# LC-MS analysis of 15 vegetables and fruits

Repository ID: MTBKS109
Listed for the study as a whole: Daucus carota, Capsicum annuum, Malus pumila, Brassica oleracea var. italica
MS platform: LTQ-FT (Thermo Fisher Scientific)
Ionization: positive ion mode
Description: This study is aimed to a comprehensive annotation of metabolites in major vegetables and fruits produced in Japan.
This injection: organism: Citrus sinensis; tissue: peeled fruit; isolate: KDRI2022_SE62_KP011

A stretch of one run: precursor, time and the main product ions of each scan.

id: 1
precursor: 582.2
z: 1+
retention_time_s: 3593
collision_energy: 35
mass: [329.2, 535.6, 275.2, 564.1, 393.1, 415.2, 538.3, 547.3, 537.5, 479.1, 551.4, 521.2, 512.3, 249.2, 368.5, 393.8, 330.1, 493.2, 536.5, 523.3, 540.9, 504.9, 273.2, 524.4, 345.1, 522.4, 217.4, 365.3, 563.3, 234.9, 342.2, 372.1, 375.4, 455.2, 391.4, 443.9]
intensity: [100, 56, 47, 38, 37, 28, 27, 27, 25, 24, 22, 22, 20, 20, 19, 19, 18, 17, 16, 16, 16, 15, 14, 14, 13, 13, 13, 13, 13, 13, 12, 12, 12, 11, 11, 11]

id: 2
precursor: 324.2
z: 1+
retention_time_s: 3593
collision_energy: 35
mass: [268.1, 212.1, 306.1]
intensity: [100, 4, 2]

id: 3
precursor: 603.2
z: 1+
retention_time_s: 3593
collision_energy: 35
mass: [559.3, 497.3, 517.4, 415.2, 499.3, 541.3, 585.0, 397.3, 371.3]
intensity: [100, 4, 4, 2, 2, 1, 1, 1, 1]

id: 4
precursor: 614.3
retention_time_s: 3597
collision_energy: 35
mass: [553.6, 305.5, 577.9, 473.1, 349.4, 311.1, 401.5, 406.2, 575.6, 605.6, 567.9, 570.5, 470.3, 469.3, 565.6, 495.7, 405.2, 422.5, 177.2, 375.3, 463.2, 510.5, 596.4, 287.3, 307.3, 447.2, 308.3, 573.0, 419.3, 438.0, 550.2, 334.9, 293.0, 183.8, 571.5, 386.2]
intensity: [100, 89, 86, 83, 80, 79, 79, 78, 71, 69, 68, 67, 58, 57, 56, 56, 53, 53, 52, 52, 49, 47, 47, 45, 44, 44, 38, 38, 37, 33, 33, 32, 31, 29, 29, 26]

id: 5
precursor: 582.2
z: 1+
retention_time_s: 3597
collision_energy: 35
mass: [563.6, 328.9, 546.4, 349.2, 565.4, 325.2, 521.4, 537.1, 539.4, 519.4, 367.3, 450.2, 551.5, 419.4, 489.0, 549.8, 379.6, 561.2, 359.3, 524.3, 480.3, 374.3, 376.3, 310.2, 347.0, 426.3, 271.9, 517.5, 520.5, 224.0, 330.4, 445.4, 313.5, 377.4, 564.4, 512.0]
intensity: [100, 55, 52, 36, 34, 31, 29, 29, 28, 24, 23, 20, 18, 17, 17, 17, 17, 16, 16, 15, 15, 15, 15, 14, 14, 14, 14, 14, 14, 14, 13, 13, 13, 13, 12, 12]

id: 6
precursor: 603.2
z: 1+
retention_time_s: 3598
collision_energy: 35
mass: [559.3, 497.3, 517.2, 415.2, 585.4, 541.4, 584.7, 566.6, 571.3, 543.3, 499.2, 371.2]
intensity: [100, 3, 3, 3, 3, 2, 2, 2, 1, 1, 1, 1]

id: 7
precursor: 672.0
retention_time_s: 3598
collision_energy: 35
mass: [630.1, 627.4, 654.1, 355.3, 556.5, 653.5, 611.3, 539.3, 612.5, 641.4, 412.5, 491.3, 411.3, 553.3, 502.2, 568.4, 628.2, 437.3, 465.4, 338.5, 300.6, 551.4, 360.1, 650.6, 417.1, 644.2, 570.4, 383.2, 238.0, 540.9, 400.5, 625.4, 396.8, 655.2, 506.5, 584.6]
intensity: [100, 91, 68, 63, 45, 42, 39, 38, 34, 33, 33, 33, 31, 31, 31, 29, 28, 27, 26, 25, 25, 25, 25, 25, 25, 24, 24, 23, 23, 22, 22, 21, 21, 20, 19, 19]

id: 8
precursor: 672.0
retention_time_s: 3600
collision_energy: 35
mass: [653.5, 628.0, 593.0, 405.1, 455.2, 540.9, 498.2, 267.0, 654.7, 373.1, 599.6, 518.7, 299.9, 569.3, 397.2, 613.3, 509.3, 625.5, 626.8, 614.2, 303.2, 618.0, 389.3, 526.6, 598.2, 374.6, 624.3, 483.0, 634.6, 524.3, 358.5, 644.8, 479.6, 604.1, 612.0, 382.2]
intensity: [100, 40, 33, 32, 27, 26, 24, 22, 20, 20, 19, 19, 18, 17, 17, 16, 15, 15, 14, 14, 14, 13, 13, 11, 11, 11, 11, 10, 10, 9, 9, 9, 9, 9, 8, 8]

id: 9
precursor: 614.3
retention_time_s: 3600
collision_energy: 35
mass: [596.5, 595.3, 581.6, 485.2, 572.7, 398.1, 578.0, 524.1, 340.5, 586.2, 483.1, 529.1, 443.2, 588.1, 520.7, 553.9, 484.5, 441.5, 395.9, 573.3, 556.6, 252.9, 567.2, 297.0, 502.9, 364.2, 397.2, 583.2, 280.2, 434.1, 446.0, 255.2, 411.4, 597.2, 375.2, 361.3]
intensity: [100, 87, 83, 60, 56, 54, 52, 52, 51, 50, 48, 48, 47, 45, 43, 41, 40, 37, 35, 32, 32, 31, 31, 27, 27, 27, 27, 26, 24, 23, 23, 23, 21, 20, 19, 18]

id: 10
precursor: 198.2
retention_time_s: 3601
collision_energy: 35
mass: [82.9, 96.9, 106.9, 180.0, 121.0, 80.9, 68.9, 95.0, 92.9, 111.0, 114.0, 99.9, 128.1, 85.9, 154.0, 78.9, 170.0, 135.1, 163.0, 139.1, 70.9, 108.9, 71.9, 84.9, 66.8, 124.0, 152.0, 69.9, 125.0, 138.1, 141.9, 109.8, 123.0, 95.8, 126.0, 156.1]
intensity: [100, 98, 60, 57, 52, 50, 49, 47, 47, 40, 26, 25, 24, 19, 19, 19, 17, 16, 14, 14, 13, 12, 12, 12, 12, 12, 11, 11, 11, 10, 9, 7, 7, 7, 6, 6]

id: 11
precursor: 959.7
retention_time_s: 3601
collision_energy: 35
mass: [842.8, 942.0, 693.6, 892.3, 834.6, 940.4, 343.2, 423.0, 884.8, 745.7, 797.6, 667.1, 932.2, 929.3, 809.8, 549.1, 843.6]
intensity: [100, 74, 72, 65, 46, 34, 28, 26, 20, 18, 17, 13, 11, 11, 9, 7, 6]

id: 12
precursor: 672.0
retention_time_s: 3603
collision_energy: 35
mass: [653.4, 598.6, 455.2, 491.0, 565.8, 654.4, 626.5, 581.5, 473.3, 589.0, 639.8, 538.2, 285.1, 611.0, 613.1, 584.4, 405.3, 575.1, 530.5, 627.3, 583.5, 569.6, 433.6, 413.2, 571.2, 389.2, 625.5, 323.2, 628.6, 407.5, 341.0, 386.3, 337.3, 568.3, 251.4, 491.7]
intensity: [100, 51, 40, 35, 32, 31, 30, 28, 27, 27, 25, 24, 24, 22, 22, 21, 20, 19, 18, 18, 17, 16, 16, 16, 16, 16, 15, 14, 14, 14, 14, 14, 14, 14, 13, 13]

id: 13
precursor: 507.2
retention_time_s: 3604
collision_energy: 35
mass: [463.3, 289.1, 421.3, 445.3, 489.3, 271.1, 245.1, 227.0, 241.2, 497.8, 449.2, 488.3]
intensity: [100, 20, 8, 5, 4, 4, 3, 2, 2, 1, 1, 1]

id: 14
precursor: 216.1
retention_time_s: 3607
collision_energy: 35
mass: [198.0, 125.9, 188.1]
intensity: [100, 34, 1]

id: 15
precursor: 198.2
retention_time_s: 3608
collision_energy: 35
mass: [97.0, 82.8, 180.1, 121.0, 95.0, 107.0, 68.9, 92.9, 80.8, 111.0, 113.9, 100.0, 78.9, 66.9, 127.9, 125.0, 71.9, 69.9, 85.9, 135.1, 152.1, 123.9, 153.9, 96.0, 70.9, 84.9, 163.0, 181.1, 137.9, 156.3, 142.0, 123.0, 150.0, 108.8, 126.0, 170.0]
intensity: [100, 88, 69, 54, 53, 52, 45, 42, 42, 40, 35, 30, 30, 27, 25, 24, 21, 20, 16, 15, 14, 14, 14, 12, 12, 11, 11, 10, 10, 9, 9, 8, 8, 7, 7, 6]

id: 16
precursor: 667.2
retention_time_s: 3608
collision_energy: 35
mass: [649.4, 623.3, 643.4, 630.9, 648.6, 519.6, 635.6, 403.1, 637.0, 612.6, 343.2, 247.0, 657.6, 529.8, 268.9, 456.2, 512.8, 283.4, 357.4, 634.1, 404.9, 353.1, 620.2, 432.9, 532.5, 411.5, 297.3, 546.3, 628.3, 415.4, 609.6, 568.8, 561.3, 423.2, 491.3, 629.2]
intensity: [100, 53, 39, 33, 32, 31, 28, 22, 21, 21, 17, 17, 15, 14, 13, 12, 12, 12, 12, 11, 11, 11, 11, 10, 10, 9, 9, 9, 9, 9, 8, 8, 8, 7, 7, 7]

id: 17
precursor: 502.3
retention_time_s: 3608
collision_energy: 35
mass: [484.2, 421.6, 458.4, 466.5, 459.3, 286.3, 413.6, 467.4, 340.1, 442.7, 492.5, 485.4, 437.3, 370.5, 337.5, 291.2, 339.2, 412.6, 218.7, 444.2, 428.3, 414.6, 452.8, 399.3, 277.4, 327.4, 303.2, 381.7, 398.2, 233.2, 336.6, 394.2, 470.3, 294.1, 358.4, 409.5]
intensity: [100, 38, 35, 29, 29, 28, 24, 24, 22, 22, 22, 21, 20, 18, 18, 18, 16, 14, 14, 14, 14, 12, 12, 11, 11, 11, 11, 11, 11, 10, 10, 10, 10, 9, 9, 9]

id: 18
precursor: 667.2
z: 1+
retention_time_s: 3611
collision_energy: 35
mass: [605.7, 623.4, 521.1, 607.5, 486.1, 490.8, 473.3, 325.1, 527.2, 631.2, 648.8, 647.6, 543.4, 553.4, 593.4, 574.4, 549.4, 632.2, 427.4, 513.4, 603.6, 497.4, 573.4, 430.1, 255.3, 322.5, 467.4, 649.4, 343.5, 337.1, 342.3, 459.4, 301.1, 509.0, 541.3, 595.4]
intensity: [100, 62, 45, 44, 43, 39, 38, 35, 34, 33, 33, 32, 27, 27, 27, 22, 19, 19, 18, 18, 18, 18, 18, 17, 17, 16, 15, 14, 14, 13, 13, 13, 12, 12, 12, 12]

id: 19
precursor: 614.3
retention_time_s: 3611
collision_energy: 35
mass: [596.2, 424.8, 585.1, 571.1, 592.6, 553.5, 603.0, 458.0, 570.4, 280.9, 535.6, 540.4, 375.2, 572.9, 497.5, 597.4, 278.3, 524.3, 421.2, 485.6, 449.0, 578.3, 448.2, 411.4, 611.9, 569.2, 580.5, 368.2, 566.2, 380.8, 461.3, 562.4, 538.2, 330.3, 354.3, 481.3]
intensity: [100, 49, 48, 46, 45, 42, 42, 41, 39, 37, 35, 32, 31, 31, 31, 31, 30, 30, 29, 29, 29, 25, 23, 19, 19, 18, 18, 17, 17, 17, 16, 16, 15, 15, 14, 14]

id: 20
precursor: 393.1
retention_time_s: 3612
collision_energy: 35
mass: [375.2, 291.0, 149.0, 154.9, 374.3, 347.2, 357.1, 150.0, 167.0, 335.2, 333.2, 249.0, 280.1, 273.0, 125.0, 239.1, 328.6, 212.9, 207.2, 245.1, 305.1, 163.1, 271.1, 251.2, 383.8, 339.3, 293.2, 356.4, 303.3, 252.6, 365.2, 254.3, 151.1, 225.1, 141.0, 238.4]
intensity: [100, 23, 12, 12, 11, 7, 7, 6, 5, 5, 4, 4, 3, 3, 3, 3, 3, 3, 3, 3, 3, 3, 3, 2, 2, 2, 2, 2, 2, 2, 2, 2, 2, 2, 2, 2]

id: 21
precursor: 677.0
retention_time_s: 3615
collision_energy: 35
mass: [658.5, 481.2, 549.4, 609.0, 579.0, 628.2, 431.5, 541.3, 515.6, 633.2, 589.9, 436.9, 538.1, 667.8, 338.0, 626.5, 336.2, 603.0, 530.2, 496.3, 614.4, 641.1, 633.9, 411.2, 587.6, 427.4, 282.2, 508.5, 613.1, 573.2, 644.9, 251.2, 529.5, 618.9, 271.0, 511.4]
intensity: [100, 61, 56, 56, 54, 54, 53, 47, 46, 44, 40, 39, 38, 37, 36, 36, 33, 32, 31, 31, 27, 26, 26, 26, 25, 25, 24, 24, 24, 22, 21, 20, 19, 19, 18, 18]

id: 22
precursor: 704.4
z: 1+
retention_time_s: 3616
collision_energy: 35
mass: [686.3, 668.3, 676.3, 591.3, 642.4, 532.3, 502.2, 659.3, 573.3, 658.2, 514.2, 633.4, 651.2, 660.3, 669.3, 615.2, 641.3]
intensity: [100, 47, 7, 4, 3, 3, 2, 2, 2, 1, 1, 1, 1, 1, 1, 1, 1]

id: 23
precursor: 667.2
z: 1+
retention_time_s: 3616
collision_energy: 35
mass: [648.8, 649.5, 491.2, 627.2, 525.0, 623.3, 651.5, 325.3, 463.4, 551.3, 343.2, 631.3, 361.3, 521.2, 345.3, 513.4, 448.5, 605.6, 592.9, 634.9, 309.4, 399.4, 297.1, 635.5, 411.2, 447.1, 655.3, 493.3, 499.2, 319.0, 419.1, 335.3, 295.4, 505.3, 443.6, 639.9]
intensity: [100, 58, 54, 44, 41, 38, 36, 36, 35, 33, 32, 30, 30, 28, 25, 22, 21, 21, 20, 20, 19, 19, 18, 16, 16, 16, 16, 15, 15, 15, 13, 13, 13, 13, 12, 11]

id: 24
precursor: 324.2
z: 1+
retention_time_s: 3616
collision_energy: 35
mass: [268.1, 212.1, 306.2]
intensity: [100, 3, 2]

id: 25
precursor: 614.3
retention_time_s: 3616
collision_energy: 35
mass: [596.3, 323.2, 470.3, 485.0, 372.3, 229.3, 572.9, 595.4, 442.5, 388.3, 223.1, 542.5, 482.5, 456.2, 508.5, 293.6, 556.3, 201.0, 578.9, 379.8, 267.2, 419.5, 373.0, 343.3, 249.0, 590.6, 500.4, 309.1, 408.4, 481.5, 597.4, 439.4, 457.2, 218.3, 336.0, 578.2]
intensity: [100, 52, 48, 43, 39, 37, 32, 30, 29, 29, 28, 26, 23, 22, 21, 17, 17, 16, 15, 14, 14, 14, 13, 13, 12, 12, 12, 12, 11, 11, 11, 10, 10, 9, 9, 9]

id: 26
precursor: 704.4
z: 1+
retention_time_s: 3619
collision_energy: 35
mass: [686.4, 668.3, 676.3, 591.3, 642.5, 659.4, 651.3, 514.2, 615.2, 502.4, 573.2, 669.5, 532.5, 658.3]
intensity: [100, 48, 7, 3, 3, 3, 2, 2, 2, 2, 1, 1, 1, 1]

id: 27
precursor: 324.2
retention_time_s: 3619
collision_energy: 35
mass: [268.2, 212.0, 306.1]
intensity: [100, 3, 2]

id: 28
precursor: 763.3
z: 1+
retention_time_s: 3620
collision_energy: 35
mass: [745.1, 583.1, 437.2, 719.3, 497.4, 557.2, 539.3, 345.3, 644.1, 664.0, 529.4, 385.3, 533.3, 307.3, 714.2, 288.3, 515.3, 673.2, 667.2, 654.4, 689.0, 495.6, 447.5, 393.3, 376.1, 615.8, 717.4, 383.3, 457.7, 627.9, 567.0, 269.3, 455.1, 236.9, 722.5, 593.1]
intensity: [100, 86, 74, 44, 43, 42, 42, 35, 32, 32, 31, 31, 30, 30, 30, 29, 28, 28, 28, 27, 25, 25, 23, 22, 21, 20, 20, 20, 18, 18, 17, 16, 16, 16, 15, 13]

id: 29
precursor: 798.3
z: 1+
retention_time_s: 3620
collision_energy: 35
mass: [762.5, 779.5, 515.5, 724.4, 500.0, 411.3, 471.5, 557.5, 472.9, 395.4, 536.1, 714.2, 437.3, 635.6, 401.1, 377.1, 271.0, 667.5, 273.3, 582.5, 455.2, 612.6, 399.3, 405.3, 712.4, 533.2, 657.4, 321.1, 313.2, 549.6, 618.6, 383.3, 487.5, 420.3, 694.3, 496.7]
intensity: [100, 51, 40, 36, 31, 30, 30, 21, 19, 18, 18, 18, 18, 17, 17, 17, 15, 15, 15, 14, 14, 13, 13, 12, 11, 11, 9, 8, 8, 7, 7, 7, 7, 6, 5, 4]

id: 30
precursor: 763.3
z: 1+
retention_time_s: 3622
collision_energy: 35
mass: [539.2, 515.1, 744.6, 716.8, 703.0, 683.6, 745.6, 583.2, 267.4, 371.8, 448.7, 753.7, 411.2, 721.8, 628.9, 435.4, 365.0, 319.3, 707.3, 617.5, 414.4, 437.2, 313.9, 511.1, 667.2, 688.2, 718.0, 261.8, 289.2, 719.5, 561.1, 388.2, 506.2, 727.1, 395.2, 474.2]
intensity: [100, 89, 68, 60, 52, 49, 48, 46, 46, 38, 37, 36, 27, 26, 26, 26, 25, 24, 23, 22, 21, 20, 20, 20, 20, 19, 19, 17, 17, 15, 15, 14, 14, 14, 14, 13]

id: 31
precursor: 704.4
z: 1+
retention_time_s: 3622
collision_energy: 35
mass: [686.3, 668.3, 676.4, 591.3, 514.2, 642.5, 659.3, 651.2, 669.2, 641.2, 532.3, 573.3, 615.2, 502.2, 658.3, 585.3, 687.1]
intensity: [100, 47, 9, 4, 3, 3, 2, 2, 2, 2, 2, 2, 2, 2, 2, 2, 1]

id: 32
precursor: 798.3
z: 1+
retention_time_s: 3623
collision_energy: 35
mass: [515.1, 762.9, 761.9, 727.3, 501.4, 563.6, 775.6, 548.1, 515.7, 393.1, 697.5, 691.8, 779.3, 742.9, 649.3, 419.3, 745.2, 437.2, 409.1, 396.9, 716.5, 699.0, 655.4, 753.8, 736.5, 753.2, 411.1, 481.4, 767.5, 332.2, 486.8, 429.1, 555.4, 739.0, 549.5, 285.3]
intensity: [100, 55, 28, 26, 26, 17, 17, 15, 13, 13, 13, 12, 10, 10, 10, 10, 9, 9, 9, 8, 8, 8, 7, 7, 7, 7, 7, 7, 6, 6, 5, 5, 4, 4, 4, 3]

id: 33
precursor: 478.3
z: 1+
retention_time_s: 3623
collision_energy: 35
mass: [316.3, 460.3, 298.3, 358.3, 224.1, 442.4, 280.3, 206.1, 340.4, 424.3, 410.1]
intensity: [100, 11, 7, 6, 6, 6, 5, 2, 2, 2, 1]

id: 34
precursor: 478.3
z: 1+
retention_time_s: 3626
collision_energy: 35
mass: [316.3, 460.4, 224.1, 298.2, 442.4, 358.3, 280.3, 206.0, 340.3, 424.3, 188.1]
intensity: [100, 12, 8, 7, 6, 6, 4, 4, 2, 2, 1]

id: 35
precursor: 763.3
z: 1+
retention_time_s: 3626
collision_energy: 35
mass: [557.2, 515.2, 745.5, 471.2, 703.0, 744.8, 372.2, 411.2, 479.3, 435.4, 719.1, 393.2, 620.9, 409.1, 581.2, 373.2, 466.0, 649.1, 719.8, 513.4, 271.1, 454.5, 281.3, 437.2, 468.8, 493.2, 239.2, 453.5, 327.1, 647.1, 349.1, 251.2, 688.0, 601.1, 683.0, 391.0]
intensity: [100, 88, 74, 54, 54, 51, 51, 48, 38, 36, 34, 32, 29, 28, 27, 23, 22, 22, 21, 21, 21, 20, 20, 20, 20, 20, 19, 18, 17, 17, 17, 17, 16, 16, 16, 16]

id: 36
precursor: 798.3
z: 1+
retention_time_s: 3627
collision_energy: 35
mass: [515.2, 762.5, 727.2, 393.3, 717.5, 763.1, 781.4, 649.5, 699.1, 497.3, 738.2, 779.5, 754.6, 565.4, 487.2, 739.1, 361.3, 409.3, 667.3, 471.2, 419.4, 682.4, 683.2, 495.0, 289.0, 322.9, 596.7, 761.7, 637.3, 445.0, 373.4, 435.1, 617.3, 424.2, 341.3, 541.3]
intensity: [100, 70, 50, 29, 24, 23, 23, 23, 22, 21, 15, 15, 15, 15, 15, 15, 15, 14, 13, 13, 12, 12, 12, 12, 11, 11, 11, 10, 10, 10, 9, 9, 8, 8, 7, 7]

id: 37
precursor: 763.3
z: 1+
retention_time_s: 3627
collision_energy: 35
mass: [746.3, 372.9, 454.9, 513.6, 561.4, 386.3, 667.1, 666.3, 381.1, 680.2, 477.3, 419.1, 677.3, 518.1, 255.2, 583.2, 431.3, 557.2, 702.0, 720.3, 719.3, 640.5, 732.1, 612.3, 227.0, 375.2, 367.2, 744.9, 453.3, 369.4, 689.3, 469.0, 413.4, 717.7, 523.5, 251.0]
intensity: [100, 41, 36, 35, 34, 31, 30, 28, 27, 26, 26, 26, 26, 24, 23, 22, 20, 20, 19, 19, 19, 18, 18, 17, 16, 16, 14, 14, 14, 14, 14, 13, 13, 12, 11, 11]

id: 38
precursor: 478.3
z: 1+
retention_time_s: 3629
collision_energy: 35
mass: [316.3, 460.4, 224.1, 442.4, 298.3, 358.3, 280.3, 206.1, 424.5, 340.4, 188.0]
intensity: [100, 12, 8, 6, 6, 5, 4, 3, 2, 2, 1]

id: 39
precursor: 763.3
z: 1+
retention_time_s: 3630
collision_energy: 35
mass: [745.7, 703.6, 727.4, 682.4, 668.2, 269.3, 558.1, 582.3, 719.7, 714.4, 684.3, 550.0, 567.1, 421.5, 511.3, 657.1, 412.3, 515.1, 346.0, 701.4, 473.3, 639.2, 672.2, 488.2, 650.2, 640.4, 401.9, 619.5, 293.3, 322.0, 507.3, 516.5, 251.3, 221.1, 469.3, 393.5]
intensity: [100, 42, 41, 40, 38, 36, 36, 33, 32, 27, 26, 26, 25, 22, 21, 21, 21, 21, 19, 19, 18, 18, 16, 16, 16, 15, 15, 15, 14, 14, 14, 13, 13, 12, 12, 11]

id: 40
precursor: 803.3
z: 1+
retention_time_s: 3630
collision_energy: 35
mass: [555.3, 759.4, 743.2, 495.3, 717.2, 699.3, 714.5, 271.1, 785.4, 537.2]
intensity: [100, 40, 7, 4, 2, 2, 2, 2, 1, 1]
